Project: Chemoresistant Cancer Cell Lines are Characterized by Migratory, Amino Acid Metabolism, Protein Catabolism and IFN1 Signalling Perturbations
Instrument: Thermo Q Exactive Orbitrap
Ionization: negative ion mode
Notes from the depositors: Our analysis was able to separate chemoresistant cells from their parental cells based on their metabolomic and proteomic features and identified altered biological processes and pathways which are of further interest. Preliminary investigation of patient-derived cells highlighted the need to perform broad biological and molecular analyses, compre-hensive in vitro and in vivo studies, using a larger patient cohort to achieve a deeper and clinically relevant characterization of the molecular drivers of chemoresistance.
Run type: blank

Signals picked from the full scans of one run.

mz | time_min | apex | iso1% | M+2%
780.7586 | 15.92 | 3.7e6 | - | -
719.7626 | 15.92 | 1.9e6 | - | -
842.7593 | 15.92 | 1.9e6 | - | -
966.7604 | 15.92 | 1.6e6 | - | -
161.9758 | 15.92 | 1.4e6 | - | -
101.9888 | 15.92 | 1.4e6 | - | -
909.7091 | 15.92 | 1.1e6 | - | -
722.1414 | 15.92 | 1.1e6 | - | -
421.3783 | 15.92 | 8.8e5 | - | -
325.9036 | 15.93 | 5.7e6 | - | -
630.8321 | 15.93 | 3.4e6 | - | -
811.7605 | 15.93 | 2.6e6 | - | -
866.7156 | 15.93 | 2.2e6 | - | -
390.3780 | 15.93 | 2.0e6 | - | -
809.7874 | 15.93 | 1.9e6 | - | -
992.6863 | 15.93 | 1.5e6 | - | -
608.8500 | 15.93 | 1.3e6 | - | -
271.9374 | 15.95 | 6.6e6 | - | -
674.7956 | 15.95 | 4.8e6 | - | -
661.8325 | 15.95 | 1.8e6 | - | -
622.3156 | 15.95 | 1.5e6 | - | -
917.7212 | 15.95 | 1.4e6 | - | -
932.6894 | 15.95 | 1.3e6 | - | -
661.4510 | 15.95 | 1.2e6 | - | -
935.7595 | 15.95 | 1.1e6 | - | -
1008.7508 | 15.95 | 1.0e6 | - | -
140.9779 | 15.96 | 1.5e7 | - | -
908.7059 | 15.96 | 7.4e6 | - | -
1098.6520 | 15.96 | 3.9e6 | - | -
833.7421 | 15.96 | 3.1e6 | - | -
377.9015 | 15.96 | 2.7e6 | - | -
855.7238 | 15.96 | 2.2e6 | - | -
724.7723 | 15.96 | 1.7e6 | - | -
844.0754 | 15.96 | 1.4e6 | - | -
463.8705 | 15.96 | 1.2e6 | - | -
764.7910 | 15.96 | 8.7e5 | - | -
400.8670 | 15.98 | 1.9e8 | 6 | -
347.8853 | 15.98 | 9.2e7 | - | -
685.7762 | 15.98 | 1.1e7 | - | -
844.7248 | 15.98 | 5.4e6 | - | -
696.7757 | 15.98 | 5.4e6 | - | -
897.7045 | 15.98 | 4.1e6 | - | -
442.8610 | 15.98 | 3.9e6 | - | -
666.2791 | 15.98 | 2.3e6 | - | -
680.8081 | 15.98 | 1.0e6 | - | -
334.8956 | 15.99 | 1.3e8 | - | -
122.9673 | 15.99 | 5.2e7 | - | -
312.9138 | 15.99 | 4.1e7 | 5 | -
579.8120 | 15.99 | 1.3e7 | - | -
632.7947 | 15.99 | 8.6e6 | - | -
825.7271 | 15.99 | 4.8e6 | 47 | -
705.7964 | 15.99 | 4.0e6 | - | -
682.1247 | 15.99 | 1.4e6 | - | -
878.2075 | 15.99 | 1.1e6 | - | -
315.4012 | 15.99 | 1.0e6 | - | -
294.9373 | 15.99 | 1.0e6 | - | -
373.8835 | 15.99 | 8.4e5 | - | -
368.3829 | 16.01 | 6.8e6 | - | -
884.7517 | 16.01 | 1.3e6 | - | -
773.4314 | 16.01 | 1.0e6 | - | -
611.8234 | 16.01 | 8.4e5 | - | -
621.8139 | 16.02 | 6.8e6 | - | -
732.0922 | 16.02 | 2.7e6 | - | -
91.6387 | 16.02 | 2.1e6 | - | -
648.1171 | 16.02 | 1.3e6 | - | -
739.4275 | 16.02 | 1.1e6 | - | -
801.4234 | 16.02 | 1.0e6 | - | -
913.7790 | 16.02 | 9.4e5 | - | -
930.6883 | 16.04 | 1.7e7 | - | -
683.4383 | 16.04 | 4.3e6 | - | -
769.7689 | 16.04 | 3.0e6 | - | -
164.9640 | 16.04 | 1.4e6 | - | -
664.3063 | 16.04 | 1.1e6 | - | -
683.7672 | 16.04 | 1.1e6 | - | -
496.3432 | 16.04 | 1.0e6 | - | -
877.7053 | 16.05 | 3.6e6 | - | -
730.7831 | 16.05 | 2.3e6 | - | -
710.1162 | 16.05 | 1.7e6 | - | -
417.8938 | 16.05 | 1.6e6 | - | -
845.2273 | 16.05 | 1.4e6 | 75 | -
134.9729 | 16.05 | 1.2e6 | - | -
717.4450 | 16.05 | 1.0e6 | - | -
379.3873 | 16.05 | 9.8e5 | - | -
708.8043 | 16.05 | 9.3e5 | - | -
754.0805 | 16.07 | 3.3e6 | - | -
719.2605 | 16.07 | 2.4e6 | - | -
409.8857 | 16.07 | 2.4e6 | - | -
817.3990 | 16.07 | 1.6e6 | - | -
772.2435 | 16.07 | 1.6e6 | - | -
695.4634 | 16.07 | 1.4e6 | - | -
473.8587 | 16.08 | 8.0e6 | - | -
205.9656 | 16.08 | 7.1e6 | - | -
778.7880 | 16.08 | 1.8e6 | - | -
838.0573 | 16.08 | 1.7e6 | - | -
716.1300 | 16.08 | 1.6e6 | - | -
966.0067 | 16.08 | 1.4e6 | - | -
569.3335 | 16.08 | 1.3e6 | - | -
787.8066 | 16.08 | 1.1e6 | - | -
816.0808 | 16.08 | 9.8e5 | - | -
776.8142 | 16.08 | 9.7e5 | - | -
356.9035 | 16.10 | 1.8e7 | - | -
462.8677 | 16.10 | 1.4e7 | - | -
145.9834 | 16.10 | 6.1e6 | - | -
707.7688 | 16.10 | 3.7e6 | - | -
714.8143 | 16.10 | 2.4e6 | - | -
94.9804 | 16.10 | 2.3e6 | - | -
454.3514 | 16.10 | 1.4e6 | 42 | -
560.8163 | 16.10 | 1.4e6 | - | -
926.7411 | 16.10 | 1.2e6 | - | -
871.7873 | 16.10 | 1.1e6 | - | -
689.4505 | 16.10 | 1.1e6 | - | -
692.8325 | 16.10 | 1.1e6 | - | -
684.3159 | 16.10 | 1.0e6 | - | -
701.4743 | 16.10 | 9.8e5 | - | -
495.8408 | 16.11 | 4.8e6 | - | -
613.2967 | 16.11 | 3.0e6 | - | -
813.7323 | 16.11 | 2.3e6 | - | -
1089.6326 | 16.11 | 1.1e6 | - | -
548.8251 | 16.13 | 2.1e6 | - | -
745.4344 | 16.13 | 1.2e6 | - | -
788.0857 | 16.13 | 8.6e5 | - | -
950.6889 | 16.14 | 2.8e6 | - | -
800.7693 | 16.14 | 2.6e6 | - | -
96.9880 | 16.14 | 2.2e6 | - | -
851.7796 | 16.14 | 1.7e6 | - | -
895.7411 | 16.14 | 1.5e6 | - | -
1142.6129 | 16.14 | 1.3e6 | - | -
686.7803 | 16.14 | 1.3e6 | - | -
569.8341 | 16.14 | 1.2e6 | - | -
418.9033 | 16.14 | 9.1e5 | - | -
272.9214 | 16.16 | 2.7e7 | - | -
537.8317 | 16.16 | 5.8e6 | - | -
614.7998 | 16.16 | 2.3e6 | - | -
864.7318 | 16.16 | 2.0e6 | - | -
600.3338 | 16.16 | 9.6e5 | - | -
666.7799 | 16.17 | 1.6e6 | - | -
939.7010 | 16.17 | 1.5e6 | - | -
831.7727 | 16.17 | 1.3e6 | - | -
754.4153 | 16.17 | 9.0e5 | - | -
717.7861 | 16.17 | 8.4e5 | - | -
683.8175 | 16.19 | 4.0e6 | - | -
739.2601 | 16.19 | 1.7e6 | - | -
751.4499 | 16.19 | 1.4e6 | - | -
988.7424 | 16.19 | 1.2e6 | - | -
895.3652 | 16.19 | 1.1e6 | - | -
682.1208 | 16.19 | 1.1e6 | - | -
697.1085 | 16.19 | 1.0e6 | - | -
955.7688 | 16.19 | 1.0e6 | - | -
719.0935 | 16.19 | 8.5e5 | - | -
526.8382 | 16.20 | 9.4e6 | - | -
504.8590 | 16.22 | 4.6e6 | - | -
441.8629 | 16.22 | 2.4e6 | - | -
875.7327 | 16.22 | 1.8e6 | - | -
959.7136 | 16.22 | 1.4e6 | - | -
273.9248 | 16.22 | 1.3e6 | - | -
1037.6534 | 16.22 | 1.1e6 | - | -
829.7984 | 16.22 | 1.0e6 | - | -
774.7478 | 16.22 | 9.2e5 | - | -
770.2707 | 16.22 | 8.6e5 | - | -
303.9085 | 16.24 | 2.8e6 | - | -
100.9825 | 16.24 | 1.1e6 | - | -
496.3423 | 16.24 | 1.1e6 | - | -
787.8056 | 16.24 | 9.3e5 | - | -
229.9349 | 16.25 | 5.5e6 | - | -
588.8409 | 16.25 | 2.1e6 | - | -
745.8152 | 16.25 | 1.4e6 | - | -
619.8402 | 16.25 | 1.3e6 | - | -
558.3429 | 16.25 | 1.0e6 | - | -
353.8882 | 16.25 | 8.8e5 | - | -
296.9062 | 16.27 | 2.7e6 | - | -
602.3068 | 16.27 | 1.3e6 | - | -
913.7797 | 16.27 | 1.2e6 | - | -
485.3521 | 16.27 | 1.1e6 | - | -
716.1314 | 16.27 | 1.0e6 | - | -
1116.6357 | 16.28 | 1.4e6 | - | -
547.3516 | 16.28 | 8.4e5 | - | -
100.9854 | 16.30 | 7.7e7 | - | -
599.8321 | 16.30 | 4.1e6 | - | -
230.9358 | 16.30 | 3.4e6 | - | -
831.7693 | 16.30 | 8.9e5 | - | -
241.9211 | 16.30 | 8.5e5 | - | -
689.4504 | 16.31 | 1.3e6 | - | -
695.3067 | 16.31 | 1.2e6 | - | -
96.9880 | 16.33 | 2.2e6 | - | -
746.7534 | 16.33 | 1.3e6 | - | -
917.7230 | 16.33 | 9.9e5 | - | -
315.4013 | 16.33 | 9.6e5 | - | -
935.7607 | 16.33 | 8.9e5 | - | -
538.3341 | 16.34 | 1.3e6 | - | -
274.8005 | 16.39 | 1.2e6 | - | -
516.3515 | 16.39 | 1.2e6 | 71 | -
362.8905 | 16.39 | 1.0e6 | - | -
661.4507 | 16.39 | 1.0e6 | - | -
767.7968 | 16.39 | 9.9e5 | - | -
739.4266 | 16.39 | 8.5e5 | 134 | -
357.9068 | 16.40 | 1.3e6 | - | -
278.7970 | 16.40 | 1.1e6 | - | -
100.9854 | 16.43 | 7.9e7 | - | -
527.3401 | 16.43 | 1.4e6 | - | -
682.1216 | 16.43 | 9.5e5 | - | -
972.6783 | 16.45 | 9.3e5 | - | -
909.7086 | 16.45 | 8.5e5 | - | -
162.9598 | 16.46 | 9.6e7 | - | -
246.9421 | 16.46 | 3.7e6 | - | -
100.0014 | 16.46 | 2.3e6 | - | -
708.8033 | 16.48 | 1.1e6 | - | -
729.4674 | 16.48 | 8.7e5 | - | -
228.9077 | 16.49 | 1.2e6 | - | -
102.9897 | 16.49 | 9.8e5 | - | -
653.3153 | 16.49 | 8.9e5 | - | -
432.8695 | 16.51 | 9.6e5 | - | -
505.3602 | 16.52 | 1.3e6 | - | -
100.9854 | 16.55 | 7.2e7 | - | -
652.8208 | 16.55 | 2.2e6 | - | -
516.3520 | 16.55 | 8.8e5 | - | -
186.9719 | 16.57 | 1.1e6 | - | -
188.9568 | 16.57 | 9.0e5 | - | -
185.8680 | 16.58 | 6.8e6 | - | -
482.8762 | 16.63 | 8.8e5 | - | -
100.9854 | 16.69 | 6.2e7 | - | -
809.7871 | 16.75 | 8.7e5 | - | -
652.8185 | 16.76 | 1.6e6 | - | -
94.9804 | 17.04 | 2.5e6 | - | -
383.6971 | 17.16 | 3.2e6 | - | -
381.6991 | 17.16 | 1.7e6 | - | -
216.8299 | 17.16 | 1.4e6 | - | -
387.6931 | 17.16 | 1.1e6 | - | -
214.8322 | 17.17 | 3.5e6 | - | -
212.8343 | 17.17 | 2.7e6 | - | -
385.6951 | 17.17 | 2.7e6 | - | -
203.8341 | 17.22 | 3.6e7 | - | -
118.8967 | 17.26 | 3.0e6 | - | -
94.9804 | 17.26 | 2.5e6 | - | -
294.7645 | 17.40 | 2.1e7 | - | -
232.7635 | 17.40 | 2.1e7 | - | -
114.9015 | 17.40 | 1.7e7 | - | -
223.7979 | 17.40 | 1.4e7 | - | -
292.7667 | 17.40 | 1.3e7 | - | -
116.8993 | 17.40 | 1.3e7 | - | -
296.7625 | 17.40 | 1.3e7 | - | -
230.7659 | 17.40 | 1.1e7 | - | -
221.8002 | 17.40 | 9.6e6 | - | -
225.7956 | 17.40 | 8.4e6 | 1 | 25
312.7306 | 17.40 | 4.6e6 | - | -
314.7284 | 17.40 | 3.7e6 | - | -
298.7604 | 17.40 | 3.5e6 | - | -
310.7327 | 17.40 | 2.4e6 | - | -
316.7259 | 17.40 | 1.4e6 | - | -
94.9804 | 17.42 | 2.6e6 | - | -
238.7561 | 17.42 | 1.1e6 | - | -
236.7586 | 17.51 | 5.7e6 | - | -
332.6594 | 17.51 | 2.6e6 | - | -
214.7976 | 17.58 | 6.0e6 | - | -
212.7999 | 17.58 | 4.0e6 | - | -
96.9354 | 17.58 | 1.6e6 | - | -
218.7928 | 17.61 | 9.4e5 | - | -
166.0541 | 17.63 | 9.9e5 | - | -
216.7951 | 17.66 | 3.5e6 | - | -
330.6619 | 17.66 | 2.4e6 | - | -
334.6571 | 17.66 | 1.7e6 | - | -
328.6643 | 17.66 | 8.7e5 | - | -
94.9804 | 17.67 | 2.5e6 | - | -
96.9354 | 17.71 | 1.6e6 | - | -
228.9314 | 17.80 | 5.1e6 | - | -
294.9030 | 17.80 | 3.4e6 | - | -
400.8671 | 17.80 | 2.7e6 | - | -
334.8955 | 17.80 | 2.6e6 | - | -
94.9804 | 17.80 | 2.6e6 | - | -
312.9137 | 17.80 | 8.6e5 | - | -
100.9854 | 17.83 | 4.4e6 | - | -
234.7611 | 17.84 | 1.5e7 | - | -
513.3284 | 17.86 | 1.3e6 | - | -
94.9804 | 17.87 | 2.4e6 | - | -
204.9129 | 17.89 | 1.5e6 | - | -
451.3280 | 17.93 | 1.9e6 | - | -
95.9855 | 17.97 | 1.8e6 | - | -
200.9416 | 18.04 | 1.1e6 | - | -
95.9855 | 18.06 | 3.6e6 | - | -
94.9804 | 18.06 | 2.2e6 | - | -
138.9412 | 18.13 | 1.9e6 | - | -
182.9310 | 18.15 | 2.0e6 | - | -
95.9855 | 18.16 | 6.4e6 | - | -
220.8868 | 18.21 | 5.6e6 | 4 | 16
94.9804 | 18.21 | 2.2e6 | - | -
138.8599 | 18.25 | 1.3e6 | - | -
320.8428 | 18.27 | 1.8e6 | - | -
358.7986 | 18.27 | 1.7e6 | - | -
520.7553 | 18.27 | 9.0e5 | - | -
382.8431 | 18.28 | 9.6e5 | - | -
95.9855 | 18.31 | 8.8e6 | 3 | -
420.7993 | 18.31 | 1.6e6 | - | -
276.8531 | 18.33 | 1.8e6 | - | -
123.9018 | 18.35 | 1.1e7 | - | -
537.7302 | 18.35 | 1.0e6 | - | -
125.8995 | 18.36 | 6.7e6 | - | -
172.9256 | 18.36 | 1.2e6 | - | -
119.0014 | 18.38 | 1.0e6 | - | -
118.9574 | 18.39 | 4.2e6 | - | -
200.9029 | 18.39 | 3.8e6 | - | -
300.8591 | 18.39 | 3.4e6 | - | -
262.9029 | 18.39 | 1.9e6 | - | -
486.7511 | 18.39 | 9.4e5 | - | -
430.7385 | 18.42 | 3.4e6 | - | -
160.9491 | 18.44 | 6.1e7 | 3 | -
198.9050 | 18.44 | 2.6e7 | - | -
538.7275 | 18.44 | 3.4e6 | - | -
141.9735 | 18.44 | 1.5e6 | - | -
236.8607 | 18.45 | 5.8e7 | 3 | 21
436.7728 | 18.45 | 1.4e7 | - | -
536.7290 | 18.45 | 6.8e6 | - | -
338.8148 | 18.45 | 6.3e6 | - | -
254.8715 | 18.45 | 4.8e6 | - | -
177.9311 | 18.45 | 3.0e6 | - | -
574.6846 | 18.45 | 2.1e6 | - | -
392.7834 | 18.45 | 9.5e5 | - | -
298.8610 | 18.47 | 1.4e7 | 5 | -
154.9152 | 18.47 | 1.2e7 | - | -
636.6852 | 18.47 | 4.2e6 | 17 | 52
500.7718 | 18.47 | 1.9e6 | - | -
600.7281 | 18.47 | 1.6e6 | 15 | -
256.8694 | 18.47 | 1.2e6 | - | -
474.7285 | 18.48 | 3.6e6 | - | -
674.6407 | 18.48 | 2.2e6 | 20 | 71
514.6819 | 18.48 | 1.3e6 | - | -
218.9131 | 18.48 | 1.1e6 | - | -
362.8596 | 18.48 | 9.5e5 | - | -
116.9593 | 18.50 | 5.1e7 | - | -
260.9052 | 18.50 | 1.3e7 | - | -
292.8271 | 18.50 | 8.8e6 | 4 | 30
216.9155 | 18.50 | 7.3e6 | - | -
376.7706 | 18.50 | 3.4e6 | - | -
598.7297 | 18.50 | 3.1e6 | - | -
512.6836 | 18.50 | 2.6e6 | - | -
337.8202 | 18.50 | 9.5e5 | - | -
712.5973 | 18.50 | 8.9e5 | - | -
398.8170 | 18.51 | 1.1e7 | - | -
374.7723 | 18.51 | 8.6e6 | - | -
438.7712 | 18.51 | 5.6e6 | 7 | 18
736.6416 | 18.51 | 1.9e6 | 26 | 71
476.7267 | 18.51 | 1.6e6 | - | -
242.8946 | 18.51 | 1.2e6 | - | -
576.6832 | 18.51 | 1.1e6 | - | -
498.7733 | 18.53 | 5.1e6 | - | -
360.8614 | 18.53 | 3.9e6 | - | -
432.7367 | 18.53 | 1.6e6 | - | -
612.6401 | 18.53 | 1.2e6 | - | -
798.6420 | 18.53 | 1.1e6 | - | -
700.6843 | 18.53 | 1.1e6 | - | -
162.9535 | 18.53 | 8.4e5 | - | -
336.8169 | 18.54 | 2.1e7 | - | -
698.6862 | 18.54 | 1.8e6 | - | -
98.9490 | 18.56 | 9.6e5 | - | -
400.8153 | 18.57 | 3.6e6 | - | -
240.8565 | 18.57 | 9.6e5 | - | -
139.9753 | 18.59 | 1.9e7 | - | -
162.9473 | 18.59 | 4.7e6 | - | -
209.8274 | 18.60 | 2.7e6 | - | -
156.9133 | 18.60 | 1.9e6 | - | -
95.9855 | 18.62 | 9.2e6 | - | -
437.7754 | 18.62 | 1.1e6 | - | -
127.8970 | 18.63 | 1.7e6 | - | -
205.8319 | 18.75 | 4.5e7 | - | -
207.8297 | 18.75 | 1.8e7 | - | -
95.9855 | 18.81 | 8.1e6 | - | -
95.9855 | 18.95 | 7.1e6 | - | -
95.9855 | 19.07 | 6.4e6 | - | -
225.1605 | 19.10 | 2.4e6 | - | -
136.8626 | 19.27 | 9.9e6 | - | -
134.8651 | 19.29 | 2.8e7 | - | -
132.8676 | 19.29 | 2.4e7 | - | -
94.9804 | 19.38 | 2.1e6 | - | -
316.7261 | 19.39 | 1.0e6 | - | -
94.9804 | 19.50 | 1.9e6 | - | -
94.9804 | 19.97 | 1.9e6 | - | -
94.9804 | 20.16 | 2.0e6 | - | -
236.7586 | 20.17 | 3.8e6 | - | -
100.9854 | 20.19 | 1.3e6 | - | -
232.7635 | 20.23 | 1.5e7 | - | -
230.7660 | 20.23 | 7.9e6 | - | -
214.7977 | 20.25 | 2.6e6 | - | -
100.9854 | 20.25 | 1.2e6 | - | -
234.7611 | 20.33 | 1.0e7 | - | -
212.7999 | 20.33 | 1.8e6 | - | -
216.7952 | 20.33 | 1.4e6 | - | -
332.6596 | 20.33 | 1.3e6 | - | -
330.6620 | 20.33 | 1.1e6 | - | -
96.9354 | 20.34 | 9.5e5 | - | -
100.9854 | 20.47 | 1.4e6 | - | -
94.9804 | 20.51 | 1.9e6 | - | -
100.9854 | 20.62 | 1.3e6 | - | -
96.9354 | 20.71 | 8.6e5 | - | -
94.9804 | 20.93 | 1.7e6 | - | -
100.9854 | 21.18 | 1.1e6 | - | -
96.9694 | 21.50 | 1.6e6 | - | -
96.9694 | 21.73 | 1.8e6 | - | -
96.9694 | 21.80 | 1.9e6 | - | -
96.9694 | 21.84 | 2.1e6 | - | -
96.9694 | 22.28 | 2.3e6 | - | -
96.9694 | 22.43 | 2.3e6 | - | -
96.9694 | 22.74 | 2.2e6 | - | -
